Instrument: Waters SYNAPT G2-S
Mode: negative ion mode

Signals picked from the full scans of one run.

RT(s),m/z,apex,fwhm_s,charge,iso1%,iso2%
168,376.904,4.0e2,30,-,-,-
168,351.250,3.4e2,21,-,-,-
168,367.863,2.0e2,8,-,-,-
168,210.903,2.0e2,9,-,-,-
168,548.855,2.0e2,12,-,-,-
168,342.903,1.5e2,9,-,-,-
169,157.012,4.6e2,10,-,-,-
169,476.841,4.2e2,45,-,-,-
169,550.840,4.2e2,25,-,-,-
169,536.840,3.2e2,15,-,-,-
169,594.848,2.9e2,8,-,-,-
169,491.801,2.4e2,39,-,-,-
169,646.849,2.1e2,13,-,-,-
169,118.967,1.8e2,7,-,-,-
170,322.860,4.6e2,17,-,-,-
170,396.890,2.7e2,20,-,-,-
170,738.803,2.6e2,15,-,-,-
170,460.841,2.4e2,17,-,-,-
171,686.812,5.6e2,17,-,-,-
171,167.918,4.0e2,25,-,-,-
171,162.968,3.6e2,36,-,-,-
171,597.777,2.8e2,29,-,-,-
171,560.797,2.6e2,13,-,-,-
171,587.853,2.5e2,7,-,-,-
171,134.866,2.5e2,12,-,-,-
171,214.913,2.3e2,15,-,-,-
171,176.961,2.2e2,13,-,-,-
171,158.893,2.1e2,22,-,-,-
171,281.852,2.1e2,26,-,-,-
171,502.892,2.0e2,10,-,-,-
171,399.868,1.9e2,14,-,-,-
171,527.182,1.9e2,8,-,-,-
171,225.869,1.6e2,10,-,-,-
171,648.761,1.6e2,10,-,-,-
171,428.958,1.4e2,12,-,-,-
172,458.876,6.2e2,8,-,-,-
172,407.849,5.0e2,44,-,-,-
172,385.872,4.8e2,51,-,-,-
172,322.864,3.9e2,25,-,-,-
172,184.951,2.5e2,26,-,-,-
172,210.950,2.2e2,40,-,-,-
173,390.892,5.4e2,33,-,-,-
173,240.927,4.5e2,15,-,-,-
173,316.888,3.4e2,12,-,-,-
173,150.939,2.6e2,13,-,-,-
173,514.855,2.5e2,15,-,-,-
173,678.796,2.3e2,12,-,-,-
173,451.882,2.2e2,9,-,-,-
173,181.976,2.2e2,13,-,-,-
173,331.880,2.1e2,15,-,-,-
173,268.868,2.0e2,15,-,-,-
173,166.866,1.8e2,7,-,-,-
173,459.194,1.7e2,9,-,-,-
174,160.893,4.6e2,8,-,-,-
174,528.825,4.2e2,26,-,-,-
174,702.783,4.2e2,23,-,-,-
174,456.861,2.9e2,13,-,-,-
174,496.888,2.8e2,12,-,-,-
174,536.883,2.8e2,21,-,-,-
174,504.863,2.5e2,26,-,-,-
174,447.842,2.4e2,16,-,-,-
174,858.803,1.9e2,12,-,-,-
175,529.790,5.4e2,39,-,-,-
175,576.860,3.7e2,51,-,-,-
175,488.893,2.9e2,49,-,-,-
175,475.837,2.9e2,15,-,-,-
175,245.880,2.4e2,13,-,-,-
175,230.956,1.5e2,11,-,-,-
176,582.840,3.7e2,14,-,-,-
176,792.857,2.8e2,58,-,-,-
176,582.778,2.4e2,7,-,-,-
176,708.794,2.0e2,15,-,-,-
178,274.884,5.1e2,23,-,-,-
178,308.889,4.3e2,22,-,-,-
178,598.851,2.5e2,29,-,-,-
179,160.923,3.7e2,78,-,-,-
179,166.925,3.2e2,48,-,-,-
179,686.773,3.2e2,15,-,-,-
179,489.802,3.1e2,39,-,-,-
179,297.901,3.1e2,17,-,-,-
179,318.952,2.9e2,20,-,-,-
179,612.812,2.9e2,28,-,-,-
179,776.785,1.7e2,9,-,-,-
180,565.805,2.9e2,31,-,-,-
180,329.874,2.4e2,19,-,-,-
180,369.864,2.0e2,10,-,-,-
180,234.933,1.9e2,19,-,-,-
181,650.866,6.5e2,58,-,-,-
181,602.827,5.2e2,62,-,-,-
181,728.844,3.9e2,24,-,-,-
181,417.844,3.7e2,105,-,-,-
181,497.817,3.4e2,80,-,-,-
181,494.909,3.3e2,30,-,-,-
181,332.880,3.1e2,13,-,-,-
181,384.876,2.4e2,7,-,-,-
181,446.866,2.3e2,15,-,-,-
181,410.859,2.2e2,23,-,-,-
181,354.894,1.9e2,12,-,-,-
181,859.738,1.7e2,10,-,-,-
182,308.894,3.9e2,11,-,-,-
182,754.775,3.4e2,9,-,-,-
182,482.853,2.9e2,48,-,-,-
182,508.839,2.8e2,25,-,-,-
182,239.871,2.8e2,13,-,-,-
182,102.949,2.5e2,13,-,-,-
182,396.890,2.1e2,18,-,-,-
183,796.835,3.4e2,12,-,-,-
183,702.774,3.2e2,11,-,-,-
183,261.848,2.7e2,17,-,-,-
183,650.764,2.4e2,16,-,-,-
183,162.956,2.4e2,30,-,-,-
183,748.779,2.0e2,24,-,-,-
183,664.793,1.6e2,9,-,-,-
184,602.862,4.4e2,31,-,-,-
184,452.881,2.6e2,24,-,-,-
184,186.939,2.3e2,10,-,-,-
184,354.923,2.1e2,6,-,-,-
184,542.824,1.9e2,10,-,-,-
184,484.881,1.6e2,10,-,-,-
185,392.884,4.8e2,75,-,-,-
185,360.974,2.9e2,40,-,-,-
185,728.852,2.7e2,11,-,-,-
185,478.848,2.3e2,10,-,-,-
185,439.820,2.1e2,22,-,-,-
185,906.731,1.7e2,10,-,-,-
185,725.788,1.7e2,7,-,-,-
186,250.964,3.6e2,64,-,-,-
186,610.801,2.9e2,9,-,-,-
186,594.848,2.7e2,13,-,-,-
186,558.796,2.2e2,10,-,-,-
186,214.911,2.2e2,8,-,-,-
186,456.860,1.8e2,9,-,-,-
187,526.867,4.6e2,15,-,-,-
187,290.891,3.6e2,14,-,-,-
187,557.790,3.5e2,86,-,-,-
187,572.850,2.8e2,41,-,-,-
187,608.805,2.7e2,7,-,-,-
187,276.949,2.6e2,27,-,-,-
187,262.892,2.5e2,18,-,-,-
187,226.966,2.5e2,6,-,-,-
187,118.967,2.4e2,12,-,-,-
187,180.913,2.2e2,10,-,-,-
187,702.785,2.2e2,16,-,-,-
187,822.783,2.1e2,18,-,-,-
187,716.740,2.0e2,9,-,-,-
187,686.787,1.7e2,11,-,-,-
189,352.917,4.8e2,9,-,-,-
189,216.944,3.4e2,16,-,-,-
189,589.897,3.3e2,11,-,-,-
189,376.878,3.2e2,12,-,-,-
189,628.778,2.3e2,10,-,-,-
189,461.801,1.9e2,20,-,-,-
190,754.799,3.6e2,58,-,-,-
190,184.950,3.0e2,8,-,-,-
190,370.888,2.8e2,26,-,-,-
190,543.820,2.5e2,8,-,-,-
190,367.864,2.5e2,11,-,-,-
190,502.892,2.1e2,10,-,-,-
191,476.844,3.1e2,9,-,-,-
191,680.795,3.0e2,13,-,-,-
191,536.879,2.4e2,8,-,-,-
191,311.933,2.1e2,11,-,-,-
191,647.758,1.9e2,9,-,-,-
192,262.853,4.3e2,8,-,-,-
192,317.879,3.3e2,17,-,-,-
192,458.890,2.5e2,11,-,-,-
192,786.838,2.3e2,22,-,-,-
192,744.810,2.0e2,9,-,-,-
192,548.830,1.9e2,10,-,-,-
192,360.875,1.7e2,9,-,-,-
192,165.902,1.5e2,10,-,-,-
192,352.859,1.3e2,7,-,-,-
193,458.879,3.8e2,7,-,-,-
193,453.925,3.7e2,39,-,-,-
193,261.849,3.2e2,5,-,-,-
193,624.862,3.1e2,7,-,-,-
193,670.828,2.6e2,7,-,-,-
193,132.928,2.6e2,27,-,-,-
193,297.901,2.4e2,35,-,-,-
193,611.811,2.3e2,7,-,-,-
193,576.828,2.2e2,12,-,-,-
193,515.897,2.1e2,14,-,-,-
193,632.788,1.8e2,11,-,-,-
194,232.925,5.3e2,51,-,-,-
194,388.912,4.5e2,21,-,-,-
194,240.929,4.4e2,20,-,-,-
194,351.252,4.3e2,12,-,-,-
194,597.777,2.8e2,36,-,-,-
195,399.867,2.3e2,11,-,-,-
195,716.749,2.2e2,6,-,-,-
195,459.193,1.7e2,16,-,-,-
196,362.850,2.9e2,9,-,-,-
196,644.849,2.9e2,17,-,-,-
196,322.893,2.7e2,6,-,-,-
196,468.855,2.4e2,9,-,-,-
196,399.831,2.2e2,8,-,-,-
196,582.840,2.1e2,15,-,-,-
196,527.182,1.7e2,8,-,-,-
196,412.864,1.6e2,14,-,-,-
197,248.900,4.9e2,46,-,-,-
